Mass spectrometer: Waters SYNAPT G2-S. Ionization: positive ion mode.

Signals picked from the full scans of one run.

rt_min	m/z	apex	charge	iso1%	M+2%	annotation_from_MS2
0.57	129.015	2.3e4	-	-	-
0.63	291.154	1.9e4	-	-	-
0.63	269.948	9.6e3	-	-	-
0.71	347.120	8.8e3	-	-	-
0.78	144.102	2.4e6	-	-	-
0.78	114.066	1.5e5	-	-	-
0.78	143.081	5.2e4	-	-	-
0.78	140.070	4.5e4	-	-	-
0.78	118.086	3.2e4	-	-	-
0.78	382.081	3.0e4	-	-	-
0.78	212.103	2.2e4	-	-	-
0.78	252.972	1.2e4	-	-	-
0.78	141.066	1.1e4	-	-	-
0.78	124.087	6.5e3	-	-	-
0.86	365.104	9.4e4	1	13	4
0.86	138.055	6.9e4	-	-	-	C7H8NO2+
0.86	130.086	6.3e4	-	-	-
0.86	132.077	3.7e4	-	-	-
0.86	527.155	1.3e4	-	-	-
0.86	112.051	1.2e4	-	-	-
0.86	689.207	1.1e4	-	-	-
0.86	158.093	8.7e3	-	-	-
0.86	217.154	7.7e3	-	-	-
0.92	215.016	5.1e4	-	-	-
0.92	139.050	4.2e4	-	-	-
0.92	195.113	1.8e4	-	-	-
0.92	262.128	1.3e4	-	-	-
0.92	112.112	8.7e3	-	-	-
1.01	271.139	3.9e5	-	-	-
1.01	123.055	2.0e5	-	-	-
1.01	160.133	1.3e5	-	-	-
1.01	202.118	3.4e4	-	-	-
1.01	125.071	2.3e4	-	-	-
1.01	166.072	2.1e4	-	-	-
1.01	145.049	1.9e4	-	-	-
1.01	126.055	1.8e4	-	-	-
1.01	290.122	1.7e4	-	-	-
1.01	301.150	1.7e4	-	-	-
1.01	150.057	1.6e4	-	-	-
1.01	259.128	1.5e4	-	-	-
